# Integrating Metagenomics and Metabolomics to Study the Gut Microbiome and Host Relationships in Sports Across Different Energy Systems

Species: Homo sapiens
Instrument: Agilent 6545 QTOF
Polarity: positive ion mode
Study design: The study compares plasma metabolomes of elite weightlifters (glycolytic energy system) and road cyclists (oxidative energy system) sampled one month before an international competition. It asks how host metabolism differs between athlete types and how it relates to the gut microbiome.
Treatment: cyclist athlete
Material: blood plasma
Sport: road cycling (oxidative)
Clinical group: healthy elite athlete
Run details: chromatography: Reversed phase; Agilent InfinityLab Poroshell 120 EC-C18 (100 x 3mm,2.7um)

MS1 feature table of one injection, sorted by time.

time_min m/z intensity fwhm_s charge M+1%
15.64 912.527 1.4e3 10 - -
15.64 672.531 1.3e3 12 - -
15.64 852.465 1.3e3 10 - -
15.66 823.601 2.0e3 30 - -
15.66 774.656 1.8e3 9 - -
15.66 724.596 1.7e3 12 - -
15.66 793.650 1.6e3 7 - -
15.66 739.558 1.6e3 19 - -
15.66 722.561 1.5e3 9 - -
15.66 846.628 1.3e3 6 - -
15.67 185.117 1.8e3 14 - -
15.67 820.672 1.5e3 6 - -
15.67 755.569 1.4e3 8 - -
15.69 185.078 3.7e3 77 - -
15.69 764.596 2.4e3 19 - -
15.69 900.503 2.0e3 19 - -
15.69 469.422 1.9e3 14 - -
15.69 748.581 1.6e3 13 - -
15.69 960.421 1.6e3 38 - -
15.71 550.630 2.7e3 42 - -
15.71 742.629 2.1e3 5 - -
15.71 732.701 1.5e3 7 - -
15.71 800.033 1.5e3 10 - -
15.71 881.530 1.1e3 8 - -
15.72 863.505 2.3e3 53 - -
15.72 721.597 1.8e3 6 - -
15.72 844.624 1.7e3 10 - -
15.74 829.684 1.5e3 21 - -
15.74 608.467 1.3e3 9 - -
15.76 797.589 7.0e3 17 - -
15.76 564.440 6.0e3 11 1 43
15.76 860.505 5.7e3 128 - -
15.76 619.491 4.3e3 17 1 44
15.76 431.388 3.0e3 36 - -
15.76 716.520 2.7e3 7 - -
15.76 735.623 1.8e3 8 - -
15.76 962.424 1.4e3 17 - -
15.77 430.383 5.7e3 34 - -
15.77 862.502 4.0e3 63 - -
15.77 816.633 2.1e3 23 - -
15.77 791.628 1.8e3 19 - -
15.77 741.196 1.8e3 19 - -
15.77 505.106 1.6e3 10 - -
15.77 802.596 1.6e3 7 - -
15.79 263.237 2.6e3 14 - -
15.79 789.034 1.4e3 7 - -
15.81 415.358 5.1e3 5 - -
15.81 774.635 2.7e3 11 - -
15.81 123.117 2.3e3 15 - -
15.81 828.671 2.1e3 12 - -
15.81 722.552 1.6e3 11 - -
15.81 117.091 1.5e3 9 - -
15.81 721.585 1.4e3 9 - -
15.81 876.632 1.3e3 4 - -
15.81 458.348 1.3e3 5 - -
15.81 885.501 1.3e3 8 - -
15.82 491.371 6.2e3 5 - -
15.82 379.284 5.8e3 4 - -
15.82 291.232 3.9e3 4 - -
15.82 720.554 3.4e3 92 - -
15.82 405.374 3.2e3 5 - -
15.82 899.495 2.4e3 58 - -
15.82 719.537 2.0e3 27 - -
15.82 743.606 2.0e3 7 - -
15.84 757.680 1.8e3 9 - -
15.84 700.570 1.4e3 5 - -
15.86 875.650 1.8e3 20 - -
15.86 743.195 1.6e3 14 - -
15.87 114.091 3.8e3 13 - -
15.87 391.357 3.2e3 7 - -
15.87 198.185 3.0e3 14 - -
15.87 800.670 3.0e3 188 - -
15.87 268.264 3.0e3 7 - -
15.87 240.233 3.0e3 9 - -
15.87 735.608 2.2e3 7 - -
15.87 767.628 2.1e3 12 - -
15.87 746.666 1.8e3 14 - -
15.87 769.679 1.6e3 6 - -
15.87 296.296 1.6e3 8 - -
15.87 721.562 1.5e3 5 - -
15.89 406.370 4.7e3 7 - -
15.89 69.070 2.7e3 12 - -
15.89 764.525 2.4e3 10 - -
15.89 779.538 1.9e3 5 - -
15.89 716.521 1.6e3 6 - -
15.91 354.194 7.6e3 5 - -
15.91 395.221 4.9e3 5 - -
15.91 835.661 4.5e3 14 - -
15.91 816.624 3.6e3 17 1 69
15.91 356.190 3.1e3 4 - -
15.91 805.616 2.9e3 34 - -
15.91 539.431 2.6e3 8 - -
15.91 111.117 2.6e3 10 - -
15.91 726.618 2.6e3 14 - -
15.91 815.578 2.3e3 8 - -
15.91 107.085 2.1e3 16 - -
15.91 741.563 1.9e3 8 - -
15.91 298.381 1.8e3 44 - -
15.91 842.603 1.8e3 6 - -
15.91 139.112 1.7e3 27 - -
15.91 441.298 1.5e3 7 - -
15.91 1073.308 1.4e3 5 - -
15.92 565.405 6.5e3 8 1 45
15.92 360.324 3.8e3 8 - -
15.92 850.562 3.2e3 96 - -
15.92 128.107 3.1e3 7 - -
15.92 127.148 2.4e3 9 - -
15.92 95.086 2.4e3 18 - -
15.92 740.558 2.3e3 37 - -
15.92 100.076 2.3e3 9 - -
15.92 790.672 1.7e3 5 - -
15.92 279.093 1.5e3 6 - -
15.92 129.018 1.5e3 18 - -
15.94 422.304 7.3e3 10 1 26
15.94 226.217 4.1e3 9 - -
15.94 823.639 3.3e3 87 - -
15.94 97.101 3.2e3 16 - -
15.94 254.248 3.1e3 11 - -
15.94 303.305 3.1e3 9 - -
15.94 212.201 3.0e3 8 - -
15.94 156.138 3.0e3 6 - -
15.94 170.154 2.7e3 9 - -
15.94 62.929 2.5e3 45 - -
15.94 753.574 2.2e3 9 - -
15.94 802.698 1.8e3 10 - -
15.94 840.639 1.8e3 9 - -
15.94 340.393 1.8e3 5 - -
15.94 794.727 1.7e3 18 - -
15.95 184.170 3.0e3 8 - -
15.95 142.123 2.6e3 11 - -
15.95 212.238 2.0e3 53 - -
15.95 755.599 1.5e3 8 - -
15.95 830.698 1.5e3 12 - -
15.97 720.589 2.9e3 50 - -
15.97 775.601 2.6e3 45 - -
15.97 116.972 2.3e3 5 - -
15.97 776.580 1.8e3 31 - -
15.97 775.637 1.5e3 14 - -
15.99 281.248 6.8e3 6 - -
15.99 540.499 5.2e3 6 - -
15.99 557.458 3.6e3 6 - -
15.99 774.656 2.0e3 8 - -
15.99 753.561 1.9e3 7 - -
15.99 789.697 1.8e3 8 - -
15.99 104.107 1.5e3 8 - -
16.00 474.314 6.7e3 5 - -
16.00 593.477 2.2e3 7 - -
16.00 149.133 1.8e3 7 - -
16.00 794.741 1.6e3 7 - -
16.00 755.572 1.3e3 7 - -
16.02 399.251 1.8e3 11 - -
16.02 801.043 1.7e3 27 - -
16.04 612.558 5.0e3 6 - -
16.04 80.940 1.9e3 30 - -
16.04 864.508 1.8e3 39 - -
16.04 800.580 1.7e3 16 - -
16.05 700.523 4.3e3 6 - -
16.05 764.597 3.2e3 20 - -
16.05 774.634 2.7e3 22 - -
16.05 900.502 1.7e3 8 - -
16.05 135.044 1.6e3 7 - -
16.05 763.262 1.6e3 7 - -
16.07 771.639 2.9e3 10 - -
16.07 793.648 2.1e3 6 - -
16.07 789.034 1.5e3 12 - -
16.09 284.296 5.1e3 4 - -
16.09 614.599 3.8e3 5 - -
16.09 491.372 3.5e3 6 - -
16.09 773.651 3.4e3 32 - -
16.09 433.369 2.9e3 5 - -
16.09 876.680 1.7e3 10 - -
16.09 866.505 1.5e3 4 - -
16.10 754.570 3.5e3 21 - -
16.10 816.622 3.4e3 9 - -
16.10 391.343 3.0e3 12 - -
16.10 597.511 2.7e3 11 - -
16.10 751.546 2.4e3 20 - -
16.10 849.654 1.4e3 5 - -
16.12 848.552 7.5e3 42 1 53
16.12 822.634 6.7e3 150 - -
16.12 752.522 6.2e3 4 1 46
16.12 814.570 5.8e3 10 1 57
16.12 575.468 5.1e3 5 - -
16.12 656.496 4.8e3 4 - -
16.12 858.599 4.5e3 37 1 57
16.12 742.537 4.2e3 38 - -
16.12 822.598 4.0e3 21 - -
16.12 752.560 3.7e3 103 - -
16.12 778.536 3.5e3 8 1 61
16.12 561.489 3.5e3 14 - -
16.12 754.591 3.4e3 12 1 43
16.12 740.553 3.4e3 36 - -
16.12 265.253 3.3e3 3 - -
16.12 855.575 3.2e3 10 - -
16.12 860.614 3.0e3 18 - -
16.12 1096.749 3.0e3 4 - -
16.12 533.458 3.0e3 6 - -
16.12 803.539 2.6e3 4 - -
16.12 447.346 2.5e3 18 - -
16.12 842.605 2.5e3 8 - -
